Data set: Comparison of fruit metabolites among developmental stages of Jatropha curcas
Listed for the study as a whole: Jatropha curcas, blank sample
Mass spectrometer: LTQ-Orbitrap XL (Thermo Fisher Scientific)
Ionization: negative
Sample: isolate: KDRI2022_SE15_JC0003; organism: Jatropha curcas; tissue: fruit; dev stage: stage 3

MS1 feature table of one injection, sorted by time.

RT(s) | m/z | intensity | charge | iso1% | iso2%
39 | 577.056 | 7.2e4 | - | - | -
46 | 199.089 | 7.3e4 | - | - | -
59 | 577.470 | 6.8e4 | - | - | -
69 | 140.986 | 1.2e5 | - | - | -
69 | 235.045 | 6.6e4 | - | - | -
99 | 208.063 | 1.9e5 | - | - | -
106 | 199.083 | 7.3e4 | - | - | -
117 | 164.950 | 2.1e5 | - | - | -
122 | 199.083 | 7.6e4 | - | - | -
128 | 348.093 | 7.4e4 | - | - | -
137 | 199.078 | 7.2e4 | - | - | -
147 | 199.078 | 7.9e4 | - | - | -
174 | 113.024 | 1.1e5 | - | - | -
175 | 835.352 | 1.2e5 | - | - | -
183 | 386.075 | 8.7e4 | - | - | -
214 | 265.970 | 1.2e5 | - | - | -
216 | 349.098 | 7.6e4 | - | - | -
220 | 350.109 | 9.3e4 | - | - | -
234 | 125.024 | 2.9e5 | - | - | -
236 | 266.964 | 6.0e5 | 1 | 12 | -
238 | 350.109 | 9.3e4 | - | - | -
238 | 133.014 | 9.1e4 | - | - | -
238 | 281.957 | 8.9e4 | - | - | -
245 | 199.075 | 7.5e4 | - | - | -
248 | 268.961 | 9.9e4 | - | - | -
259 | 577.119 | 6.7e4 | - | - | -
268 | 351.100 | 7.2e4 | - | - | -
269 | 444.089 | 1.1e5 | - | - | -
273 | 174.956 | 1.0e5 | - | - | -
275 | 112.985 | 1.0e5 | - | - | -
277 | 199.071 | 7.7e4 | - | - | -
280 | 636.045 | 1.4e5 | 1 | 27 | -
280 | 148.950 | 1.2e5 | - | - | -
280 | 765.185 | 8.7e4 | - | - | -
280 | 508.902 | 7.8e4 | - | - | -
282 | 334.939 | 5.5e5 | 1 | 7 | -
282 | 322.941 | 2.4e5 | - | - | -
282 | 464.079 | 2.2e5 | - | - | -
282 | 750.025 | 1.4e5 | - | - | -
282 | 752.022 | 1.0e5 | - | - | -
282 | 504.895 | 7.7e4 | - | - | -
282 | 175.968 | 7.1e4 | - | - | -
284 | 690.042 | 3.2e5 | - | - | -
284 | 562.898 | 2.4e5 | 1 | 48 | 45
284 | 560.900 | 2.1e5 | 1 | 43 | -
284 | 262.930 | 1.6e5 | - | - | -
284 | 289.948 | 1.3e5 | - | - | -
284 | 879.164 | 8.0e4 | 1 | 68 | -
284 | 378.907 | 6.9e4 | - | - | -
285 | 446.922 | 6.3e5 | - | - | -
285 | 577.064 | 4.1e5 | - | - | -
285 | 450.916 | 1.5e5 | - | - | -
285 | 449.920 | 1.2e5 | - | - | -
285 | 264.927 | 1.0e5 | - | - | -
285 | 804.022 | 1.0e5 | - | - | -
285 | 646.889 | 9.9e4 | - | - | -
285 | 246.959 | 9.8e4 | - | - | -
285 | 376.910 | 7.1e4 | - | - | -
287 | 588.911 | 9.5e4 | - | - | -
287 | 648.884 | 8.3e4 | - | - | -
287 | 619.894 | 7.8e4 | - | - | -
287 | 647.889 | 7.2e4 | - | - | -
289 | 900.849 | 1.4e5 | 2 | 110 | -
289 | 807.530 | 9.5e4 | - | - | -
289 | 426.918 | 9.4e4 | - | - | -
289 | 772.372 | 8.8e4 | - | - | -
289 | 386.930 | 7.8e4 | - | - | -
290 | 275.957 | 5.5e5 | - | - | -
290 | 672.389 | 2.6e5 | - | - | -
290 | 558.409 | 2.3e5 | - | - | -
290 | 846.856 | 1.8e5 | - | - | -
290 | 131.984 | 1.4e5 | - | - | -
290 | 959.505 | 1.2e5 | 3 | 207 | -
290 | 921.846 | 8.5e4 | - | - | -
290 | 591.899 | 8.3e4 | - | - | -
290 | 703.381 | 8.2e4 | - | - | -
290 | 1036.490 | 8.1e4 | - | - | -
290 | 997.165 | 7.7e4 | 3 | 101 | -
292 | 728.879 | 5.1e5 | - | - | -
292 | 616.398 | 2.7e5 | - | - | -
292 | 545.411 | 2.4e5 | 2 | 71 | -
292 | 958.838 | 2.2e5 | 2 | 82 | -
292 | 759.874 | 1.9e5 | 2 | 60 | -
292 | 816.862 | 1.8e5 | 2 | 65 | -
292 | 701.884 | 1.8e5 | 2 | 53 | -
292 | 659.890 | 1.6e5 | - | - | -
292 | 715.881 | 1.6e5 | 2 | 101 | -
292 | 675.886 | 1.5e5 | - | - | -
292 | 660.890 | 1.4e5 | 2 | 46 | -
292 | 530.913 | 1.3e5 | 2 | 68 | -
292 | 476.918 | 1.3e5 | - | - | -
292 | 733.875 | 1.2e5 | - | - | -
292 | 487.920 | 1.1e5 | 2 | 68 | -
292 | 786.369 | 1.1e5 | - | - | -
292 | 944.341 | 1.0e5 | 2 | 119 | -
292 | 360.939 | 1.0e5 | - | - | -
292 | 882.851 | 9.6e4 | 3 | 85 | -
292 | 487.422 | 9.4e4 | - | - | -
292 | 715.382 | 9.2e4 | - | - | -
292 | 829.362 | 9.0e4 | 2 | 120 | -
292 | 1187.801 | 8.5e4 | 1 | 96 | 61
292 | 1018.826 | 8.3e4 | - | - | -
292 | 1034.823 | 8.2e4 | 1 | 92 | -
292 | 529.913 | 7.8e4 | - | - | -
292 | 644.394 | 7.6e4 | - | - | -
292 | 657.891 | 7.3e4 | 2 | 107 | -
292 | 1071.820 | 7.2e4 | - | - | -
292 | 1075.820 | 7.1e4 | - | - | -
292 | 486.921 | 6.9e4 | - | - | -
292 | 819.859 | 6.9e4 | - | - | -
293 | 616.896 | 6.2e5 | 1 | 60 | 23
293 | 729.879 | 6.2e5 | 2 | 72 | -
293 | 672.889 | 5.0e5 | 2 | 76 | -
293 | 504.913 | 4.6e5 | 1 | 24 | -
293 | 502.418 | 3.4e5 | 1 | 37 | -
293 | 843.859 | 2.6e5 | 2 | 85 | -
293 | 244.963 | 2.3e5 | 1 | 24 | -
293 | 615.399 | 2.3e5 | - | - | -
293 | 560.907 | 2.2e5 | 1 | 55 | -
293 | 658.891 | 2.2e5 | - | - | -
293 | 588.403 | 2.1e5 | 1 | 56 | -
293 | 617.397 | 2.0e5 | 1 | 37 | -
293 | 960.338 | 2.0e5 | 2 | 107 | -
293 | 557.909 | 1.9e5 | - | - | -
293 | 772.871 | 1.8e5 | 2 | 126 | -
293 | 102.989 | 1.8e5 | - | - | -
293 | 132.981 | 1.7e5 | - | - | -
293 | 544.412 | 1.7e5 | 2 | 109 | -
293 | 644.894 | 1.7e5 | 2 | 61 | -
293 | 700.884 | 1.6e5 | - | - | -
293 | 671.889 | 1.6e5 | - | - | -
293 | 1072.819 | 1.6e5 | 1 | 104 | 87
293 | 601.401 | 1.5e5 | 2 | 115 | -
293 | 957.839 | 1.5e5 | - | - | -
293 | 758.874 | 1.4e5 | 2 | 60 | -
293 | 815.865 | 1.1e5 | 2 | 86 | -
293 | 600.901 | 1.0e5 | - | - | -
293 | 961.837 | 9.8e4 | - | - | -
293 | 930.843 | 9.7e4 | 2 | 76 | -
293 | 1074.318 | 9.2e4 | 2 | 149 | -
293 | 807.864 | 8.4e4 | - | - | -
293 | 933.840 | 8.4e4 | - | - | -
293 | 920.513 | 8.2e4 | - | - | -
293 | 1131.808 | 8.1e4 | - | - | -
293 | 806.532 | 7.8e4 | - | - | -
293 | 114.989 | 7.7e4 | - | - | -
293 | 305.909 | 7.7e4 | - | - | -
293 | 1073.318 | 7.6e4 | - | - | -
293 | 746.354 | 7.2e4 | - | - | -
293 | 541.899 | 7.1e4 | - | - | -
293 | 949.839 | 6.9e4 | - | - | -
293 | 986.831 | 6.7e4 | - | - | -
295 | 558.909 | 5.8e5 | 2 | 50 | -
295 | 501.419 | 4.0e5 | - | - | -
295 | 390.933 | 3.9e5 | 1 | 14 | -
295 | 276.953 | 3.5e5 | - | - | -
295 | 786.869 | 2.3e5 | 2 | 103 | -
295 | 531.871 | 2.2e5 | 1 | 39 | 38
295 | 729.379 | 2.1e5 | - | - | -
295 | 842.858 | 1.5e5 | 2 | 63 | -
295 | 988.833 | 1.4e5 | 1 | 53 | -
295 | 516.895 | 1.3e5 | - | - | -
295 | 543.911 | 1.3e5 | - | - | -
295 | 873.853 | 1.3e5 | 2 | 75 | -
295 | 276.960 | 1.2e5 | - | - | -
295 | 845.192 | 1.1e5 | - | - | -
295 | 847.355 | 1.1e5 | 2 | 75 | -
295 | 886.852 | 1.1e5 | 2 | 129 | -
295 | 530.414 | 1.0e5 | - | - | -
295 | 540.898 | 1.0e5 | - | - | -
295 | 587.404 | 8.9e4 | - | - | -
295 | 900.350 | 8.3e4 | - | - | -
295 | 532.411 | 7.6e4 | - | - | -
295 | 1103.812 | 7.6e4 | - | - | -
295 | 959.172 | 7.3e4 | - | - | -
295 | 845.524 | 7.0e4 | - | - | -
295 | 1014.829 | 7.0e4 | 2 | 141 | -
297 | 303.911 | 5.2e5 | - | - | -
297 | 417.891 | 3.2e5 | - | - | -
297 | 702.881 | 2.1e5 | 1 | 61 | -
297 | 272.964 | 1.3e5 | - | - | -
297 | 402.916 | 1.1e5 | - | - | -
297 | 358.944 | 1.1e5 | - | - | -
297 | 419.889 | 1.0e5 | - | - | -
297 | 189.931 | 9.5e4 | - | - | -
298 | 691.043 | 1.6e5 | - | - | -
298 | 692.038 | 1.4e5 | - | - | -
298 | 676.879 | 1.1e5 | - | - | -
298 | 158.981 | 9.3e4 | - | - | -
298 | 158.975 | 8.9e4 | - | - | -
298 | 272.951 | 8.0e4 | - | - | -
300 | 448.919 | 5.5e5 | - | - | -
300 | 578.058 | 3.0e5 | 1 | 33 | -
300 | 447.922 | 1.4e5 | - | - | -
300 | 805.023 | 9.2e4 | - | - | -
300 | 288.936 | 7.4e4 | - | - | -
302 | 332.942 | 7.3e5 | 1 | 9 | 79
302 | 322.940 | 1.6e5 | - | - | -
302 | 750.024 | 9.8e4 | - | - | -
302 | 879.165 | 8.5e4 | - | - | -
302 | 989.304 | 8.2e4 | - | - | -
302 | 304.909 | 8.1e4 | - | - | -
302 | 210.940 | 7.2e4 | - | - | -
302 | 333.942 | 7.0e4 | - | - | -
303 | 636.045 | 2.1e5 | 1 | 39 | 79
303 | 336.936 | 1.2e5 | - | - | -
303 | 148.949 | 9.8e4 | - | - | -
303 | 752.021 | 8.2e4 | 1 | 68 | -
303 | 506.905 | 8.2e4 | - | - | -
303 | 226.965 | 7.4e4 | - | - | -
305 | 395.110 | 2.0e5 | - | - | -
305 | 765.185 | 1.3e5 | 1 | 46 | -
305 | 877.329 | 1.2e5 | - | - | -
305 | 268.961 | 9.2e4 | - | - | -
305 | 508.902 | 9.0e4 | - | - | -
305 | 193.035 | 7.5e4 | - | - | -
307 | 1450.793 | 9.9e4 | - | - | -
309 | 140.986 | 8.0e4 | - | - | -
309 | 253.056 | 7.8e4 | - | - | -
309 | 865.295 | 7.6e4 | - | - | -
310 | 161.045 | 6.1e5 | - | - | -
310 | 177.040 | 1.3e5 | - | - | -
310 | 1049.287 | 1.3e5 | 1 | 39 | 60
310 | 257.175 | 8.3e4 | - | - | -
310 | 349.098 | 7.0e4 | - | - | -
312 | 429.019 | 7.1e5 | 1 | 7 | -
312 | 264.967 | 6.7e5 | 1 | 10 | 68
312 | 659.392 | 6.1e5 | 1 | 37 | -
312 | 1145.684 | 6.0e5 | 1 | 79 | 26
312 | 440.927 | 5.7e5 | 1 | 15 | 49
312 | 222.956 | 5.0e5 | 1 | 10 | -
312 | 1178.427 | 4.2e5 | 1 | 55 | 22
312 | 438.930 | 3.9e5 | 1 | 25 | -
312 | 304.112 | 2.1e5 | - | - | -
312 | 1448.788 | 2.1e5 | 1 | 94 | -
312 | 384.078 | 1.7e5 | - | - | -
312 | 1319.646 | 1.6e5 | 1 | 58 | 85
312 | 572.064 | 1.6e5 | 1 | 21 | -
312 | 962.496 | 1.6e5 | 1 | 46 | -
312 | 528.164 | 1.3e5 | - | - | -
312 | 322.122 | 1.1e5 | - | - | -
312 | 174.956 | 1.1e5 | - | - | -
312 | 833.356 | 1.1e5 | 1 | 53 | 68
312 | 411.097 | 1.1e5 | - | - | -
312 | 444.089 | 1.0e5 | - | - | -
312 | 399.024 | 8.3e4 | - | - | -
312 | 386.075 | 7.4e4 | - | - | -
312 | 396.102 | 6.8e4 | - | - | -
314 | 368.998 | 7.6e5 | - | - | -
314 | 406.962 | 2.6e5 | - | - | -
314 | 688.096 | 2.1e5 | 1 | 23 | -
314 | 399.009 | 1.9e5 | - | - | -
314 | 584.153 | 1.6e5 | 2 | 50 | -
314 | 190.928 | 1.1e5 | - | - | -
314 | 241.011 | 9.3e4 | - | - | -
316 | 320.977 | 9.6e4 | - | - | -
316 | 308.977 | 9.1e4 | - | - | -
317 | 360.970 | 5.9e5 | - | - | -
317 | 416.089 | 3.4e5 | - | - | -
317 | 286.949 | 1.6e5 | - | - | -
317 | 422.949 | 1.5e5 | - | - | -
317 | 242.939 | 1.4e5 | - | - | -
317 | 959.285 | 1.3e5 | - | - | -
317 | 606.026 | 1.2e5 | - | - | -
317 | 735.165 | 7.0e4 | - | - | -
317 | 590.052 | 6.6e4 | - | - | -
319 | 460.904 | 5.2e5 | - | - | -
319 | 302.923 | 5.2e5 | - | - | -
319 | 348.895 | 3.5e5 | - | - | -
319 | 264.934 | 3.4e5 | - | - | -
319 | 516.024 | 3.1e5 | 1 | 26 | -
319 | 304.920 | 2.6e5 | - | - | -
319 | 544.865 | 2.6e5 | - | - | -
319 | 386.884 | 2.0e5 | - | - | -
319 | 599.985 | 1.9e5 | - | - | -
319 | 180.973 | 1.6e5 | - | - | -
319 | 388.881 | 1.4e5 | - | - | -
319 | 288.946 | 1.1e5 | - | - | -
319 | 518.815 | 7.9e4 | - | - | -
319 | 608.022 | 7.6e4 | - | - | -
319 | 836.687 | 7.2e4 | - | - | -
321 | 432.856 | 3.7e5 | - | - | -
321 | 516.817 | 2.7e5 | - | - | -
321 | 600.778 | 2.4e5 | - | - | -
321 | 470.845 | 1.2e5 | - | - | -
321 | 446.068 | 1.1e5 | - | - | -
321 | 686.738 | 9.3e4 | - | - | -
323 | 286.864 | 6.5e5 | - | - | -
323 | 370.825 | 6.1e5 | - | - | -
323 | 554.721 | 6.0e5 | - | - | -
323 | 638.682 | 5.0e5 | - | - | -
323 | 622.709 | 4.9e5 | - | - | -
323 | 454.786 | 4.8e5 | - | - | -
323 | 538.747 | 4.6e5 | - | - | -
323 | 706.670 | 4.2e5 | - | - | -
323 | 248.908 | 4.0e5 | - | - | -
323 | 388.797 | 3.8e5 | - | - | -
323 | 304.836 | 3.3e5 | - | - | -
323 | 472.758 | 3.2e5 | - | - | -
323 | 164.947 | 3.0e5 | - | - | -
323 | 790.631 | 2.8e5 | - | - | -
323 | 640.680 | 2.7e5 | - | - | -
323 | 556.720 | 2.6e5 | - | - | -
323 | 874.593 | 2.5e5 | - | - | -
323 | 724.641 | 2.2e5 | - | - | -
323 | 266.880 | 2.2e5 | - | - | -
323 | 958.553 | 1.8e5 | - | - | -
323 | 624.706 | 1.7e5 | - | - | -
323 | 690.696 | 1.6e5 | - | - | -
323 | 540.745 | 1.6e5 | - | - | -
323 | 456.785 | 1.3e5 | - | - | -
323 | 597.105 | 1.2e5 | - | - | -
323 | 438.812 | 1.1e5 | - | - | -
324 | 722.644 | 3.4e5 | - | - | -
324 | 806.605 | 3.0e5 | - | - | -
324 | 892.564 | 2.0e5 | - | - | -
324 | 808.603 | 1.7e5 | - | - | -
324 | 890.566 | 1.6e5 | - | - | -
324 | 976.525 | 1.6e5 | - | - | -
324 | 974.528 | 1.5e5 | - | - | -
324 | 1058.488 | 1.5e5 | - | - | -
324 | 472.842 | 1.0e5 | - | - | -
326 | 684.740 | 2.4e5 | - | - | -
326 | 768.701 | 2.3e5 | - | - | -
326 | 743.694 | 2.0e5 | 1 | 63 | -
326 | 852.662 | 1.9e5 | - | - | -
326 | 995.577 | 1.7e5 | 1 | 73 | -
326 | 1020.585 | 1.5e5 | - | - | -
326 | 936.624 | 1.4e5 | - | - | -
326 | 683.946 | 1.2e5 | - | - | -
326 | 938.621 | 1.2e5 | - | - | -
326 | 956.593 | 1.1e5 | - | - | -
326 | 854.660 | 1.1e5 | - | - | -
326 | 770.699 | 9.8e4 | - | - | -
326 | 1022.582 | 8.4e4 | - | - | -
326 | 128.963 | 7.1e4 | - | - | -
326 | 1106.544 | 6.9e4 | - | - | -
328 | 868.636 | 7.5e5 | 1 | 33 | 64
328 | 952.598 | 5.4e5 | 1 | 37 | 86
328 | 1036.558 | 4.1e5 | 1 | 40 | 90
328 | 835.642 | 4.0e5 | 1 | 52 | -
328 | 751.680 | 3.7e5 | 1 | 56 | -
328 | 793.661 | 3.4e5 | 1 | 63 | 26
328 | 1122.518 | 3.1e5 | - | - | -
328 | 666.720 | 3.0e5 | - | - | -
328 | 750.681 | 3.0e5 | - | - | -
328 | 709.700 | 2.9e5 | 1 | 70 | -
328 | 792.662 | 2.9e5 | - | - | -
328 | 708.701 | 2.8e5 | - | - | -
328 | 962.583 | 2.8e5 | 1 | 35 | -
328 | 1003.564 | 2.8e5 | 1 | 63 | 37
328 | 667.719 | 2.6e5 | 1 | 47 | -
328 | 1120.519 | 2.4e5 | 1 | 54 | -
328 | 1214.466 | 2.1e5 | - | - | -
328 | 1206.479 | 2.1e5 | - | - | -
328 | 827.654 | 2.0e5 | 1 | 49 | -
328 | 1087.525 | 1.9e5 | 1 | 85 | 43
328 | 742.695 | 1.7e5 | - | - | -
328 | 911.616 | 1.7e5 | 1 | 52 | -
328 | 1204.481 | 1.5e5 | 1 | 68 | -
328 | 826.656 | 1.4e5 | - | - | -
328 | 625.738 | 1.4e5 | - | - | -
328 | 658.733 | 1.3e5 | - | - | -
328 | 1171.485 | 1.3e5 | 1 | 91 | 50
328 | 872.631 | 1.3e5 | - | - | -
328 | 1002.565 | 1.2e5 | - | - | -
328 | 624.740 | 1.2e5 | - | - | -
328 | 1040.556 | 1.2e5 | - | - | -
328 | 1080.538 | 1.2e5 | - | - | -
328 | 1289.441 | 1.2e5 | - | - | -
328 | 910.617 | 1.1e5 | - | - | -
328 | 1339.409 | 1.1e5 | 1 | 99 | -
328 | 1079.539 | 1.0e5 | - | - | -
328 | 1124.517 | 1.0e5 | - | - | -
328 | 704.709 | 9.6e4 | - | - | -
328 | 659.732 | 9.4e4 | - | - | -
328 | 1004.067 | 8.9e4 | 2 | 194 | -
328 | 994.577 | 8.8e4 | - | - | -
328 | 709.203 | 8.7e4 | - | - | -
328 | 1163.500 | 8.7e4 | - | - | -
328 | 836.143 | 8.6e4 | - | - | -
328 | 788.670 | 8.6e4 | - | - | -
328 | 1247.460 | 7.8e4 | - | - | -
330 | 961.584 | 2.9e5 | - | - | -
330 | 877.622 | 2.6e5 | 1 | 82 | -
330 | 834.643 | 2.5e5 | - | - | -
330 | 919.603 | 2.4e5 | 1 | 77 | 47
330 | 960.584 | 2.3e5 | - | - | -
330 | 876.623 | 2.1e5 | - | - | -
330 | 803.648 | 2.1e5 | - | - | -
330 | 918.604 | 2.0e5 | - | - | -
330 | 1045.545 | 1.9e5 | 1 | 86 | -
330 | 1129.505 | 1.7e5 | 1 | 87 | -
330 | 1297.427 | 1.3e5 | 1 | 70 | 53
330 | 1255.449 | 1.1e5 | 1 | 89 | -
330 | 1213.466 | 1.0e5 | - | - | -
330 | 921.103 | 1.0e5 | 2 | 108 | -
330 | 752.182 | 1.0e5 | - | - | -
330 | 920.104 | 8.9e4 | - | - | -
330 | 1332.419 | 8.4e4 | - | - | -
